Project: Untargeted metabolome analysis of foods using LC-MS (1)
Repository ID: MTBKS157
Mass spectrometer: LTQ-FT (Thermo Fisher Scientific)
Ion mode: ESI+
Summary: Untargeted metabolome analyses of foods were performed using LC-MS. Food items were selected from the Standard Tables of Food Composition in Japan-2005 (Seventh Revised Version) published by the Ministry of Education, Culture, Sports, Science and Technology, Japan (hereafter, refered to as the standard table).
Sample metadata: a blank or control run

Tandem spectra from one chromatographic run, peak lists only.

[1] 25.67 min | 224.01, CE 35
(139.81,7),(154.26,7),(161.07,4),(182.34,14),(182.98,100),(193.04,3),(200.89,17),(206.40,17),(207.16,26),(208.09,4),(211.64,5),(215.23,9)

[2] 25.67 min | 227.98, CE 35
(186.87,100),(191.26,4),(206.85,4),(210.26,3)

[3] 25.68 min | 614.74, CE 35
(573.05,77),(597.05,100)

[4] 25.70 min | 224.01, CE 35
(151.75,7),(179.01,5),(182.97,100),(200.68,17),(206.88,47),(214.45,4),(222.38,5)

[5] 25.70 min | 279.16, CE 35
(134.79,7),(148.95,22),(166.90,20),(204.87,100),(209.00,5),(230.25,5),(236.99,5),(237.82,5),(260.92,7)

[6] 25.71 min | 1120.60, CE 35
(486.97,41),(633.53,57),(638.57,67),(765.12,100)

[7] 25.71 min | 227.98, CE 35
(120.68,5),(127.11,3),(171.86,7),(186.82,100),(196.77,6),(209.94,5)

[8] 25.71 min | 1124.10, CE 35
(780.49,39),(1067.39,39),(1124.10,100)

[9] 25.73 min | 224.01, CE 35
(134.68,3),(177.00,4),(181.91,6),(182.89,100),(204.21,4),(205.99,13),(207.15,62),(208.27,5)

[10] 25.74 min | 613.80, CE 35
(275.29,31),(358.19,9),(437.17,18),(454.08,20),(481.14,28),(541.12,100),(576.48,63),(583.79,15),(589.05,9),(590.28,31),(595.87,84)

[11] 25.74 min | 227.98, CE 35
(186.97,100)

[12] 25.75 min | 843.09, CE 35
(314.34,61),(361.39,100),(771.63,61),(796.60,62),(797.69,21),(806.93,17),(827.90,59)

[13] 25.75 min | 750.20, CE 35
(497.83,100),(658.76,77)

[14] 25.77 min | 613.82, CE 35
(309.16,25),(335.98,19),(469.21,41),(555.04,29),(571.16,43),(576.88,24),(595.98,100),(604.91,60)

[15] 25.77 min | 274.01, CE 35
(243.03,68),(246.32,100)

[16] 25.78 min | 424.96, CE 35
(215.86,18),(232.62,6),(378.80,32),(383.49,61),(401.82,21),(407.37,100),(411.93,47)

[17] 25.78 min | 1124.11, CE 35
(954.38,100),(992.03,77),(1080.53,63)

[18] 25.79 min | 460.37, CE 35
(370.06,32),(393.90,25),(412.36,47),(413.78,16),(416.84,20),(419.25,100),(430.71,21),(432.75,25),(435.02,71),(442.17,21),(443.04,37),(443.76,19),(444.88,6),(451.31,17)

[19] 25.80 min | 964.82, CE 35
(698.39,100),(908.72,56),(929.57,54),(935.61,21),(944.00,31)

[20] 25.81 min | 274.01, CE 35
(177.17,76),(232.83,16),(250.39,29),(256.14,100)

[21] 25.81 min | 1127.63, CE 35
(559.43,100)

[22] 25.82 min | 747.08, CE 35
(532.90,78),(588.45,95),(704.60,57),(720.35,100)

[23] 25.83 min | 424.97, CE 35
(393.17,16),(397.30,100),(406.39,35),(407.25,63)

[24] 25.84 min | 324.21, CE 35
(268.15,100)

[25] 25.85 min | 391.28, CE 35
(149.14,65),(158.16,36),(257.61,72),(280.25,25),(373.86,100)

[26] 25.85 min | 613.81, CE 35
(250.00,12),(353.27,59),(523.31,39),(536.30,57),(567.89,24),(585.90,53),(595.40,38),(610.29,100)

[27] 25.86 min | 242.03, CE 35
(94.89,5),(197.77,5),(200.95,100),(209.99,6)

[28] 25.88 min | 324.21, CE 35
(268.16,100)

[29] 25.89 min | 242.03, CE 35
(200.88,100),(205.31,3),(210.00,4),(210.96,3),(224.03,15)

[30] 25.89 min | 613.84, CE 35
(197.49,52),(237.61,63),(362.46,30),(457.76,30),(586.33,52),(592.97,100),(595.54,61)

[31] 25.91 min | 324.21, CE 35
(268.17,100)

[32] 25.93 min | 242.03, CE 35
(127.20,4),(200.90,100),(204.54,4),(210.05,3),(211.87,5),(224.29,15),(225.10,6)

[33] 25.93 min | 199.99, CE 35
(122.00,3),(158.85,100)

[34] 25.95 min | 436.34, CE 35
(390.51,19),(391.17,100)

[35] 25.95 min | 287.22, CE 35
(109.07,16),(111.08,13),(125.16,15),(160.93,10),(174.96,37),(177.28,4),(188.84,11),(195.16,5),(198.84,54),(203.24,7),(214.77,13),(223.04,42),(230.99,17),(234.94,35),(241.27,15),(242.97,24),(246.15,63),(248.81,8),(259.21,20),(262.98,12),(269.09,100),(278.24,14)

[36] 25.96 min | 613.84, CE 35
(274.79,17),(329.16,11),(362.39,7),(384.97,6),(479.12,20),(567.90,16),(572.61,26),(577.72,100),(583.79,29),(595.17,12)

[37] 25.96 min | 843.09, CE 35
(470.94,100)

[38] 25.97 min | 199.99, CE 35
(158.88,100)

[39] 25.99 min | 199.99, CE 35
(158.92,100)

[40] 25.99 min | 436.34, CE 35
(261.24,9),(267.40,14),(341.24,9),(389.82,7),(391.14,100),(399.22,21)

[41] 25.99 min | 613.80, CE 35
(268.20,100)

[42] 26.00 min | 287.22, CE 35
(110.88,26),(124.58,7),(161.09,9),(174.96,17),(186.87,40),(188.75,13),(189.68,8),(199.22,72),(201.01,9),(211.92,32),(213.02,9),(223.07,51),(224.88,44),(226.94,15),(231.32,36),(233.12,46),(240.29,19),(241.36,30),(245.82,61),(246.85,15),(256.05,24),(259.07,13),(266.20,29),(268.57,35),(269.21,100),(270.34,24),(286.96,14)

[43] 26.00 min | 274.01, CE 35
(84.09,16),(120.97,21),(138.32,10),(143.84,59),(191.28,47),(212.02,24),(214.68,13),(217.79,11),(227.19,14),(230.94,17),(232.70,100),(233.35,8),(243.01,22),(246.09,19),(251.11,10),(253.63,29),(255.29,22),(255.99,93),(257.15,15),(264.97,69)

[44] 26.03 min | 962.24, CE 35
(405.79,38),(580.13,24),(702.41,15),(809.36,50),(838.55,15),(916.34,27),(935.61,77),(943.85,100),(954.38,41),(962.53,37)

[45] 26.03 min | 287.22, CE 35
(98.92,8),(127.00,15),(153.33,8),(177.37,16),(186.97,9),(190.03,5),(199.29,21),(210.51,15),(214.96,31),(223.18,10),(225.06,44),(228.17,19),(235.34,87),(245.77,93),(246.78,8),(269.15,100)

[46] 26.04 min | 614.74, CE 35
(525.05,100)

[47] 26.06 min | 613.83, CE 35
(288.38,91),(359.27,100),(567.96,24)

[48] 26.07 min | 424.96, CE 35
(211.26,13),(321.93,14),(336.95,11),(363.27,20),(367.84,46),(379.30,100),(384.60,11),(407.02,34),(409.41,20)

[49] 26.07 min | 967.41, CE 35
(548.41,46),(962.83,100)

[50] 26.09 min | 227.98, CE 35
(186.93,100)

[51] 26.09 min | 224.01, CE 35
(182.81,100),(193.04,4),(200.91,9),(207.06,54),(208.07,5),(210.36,3),(214.78,3)
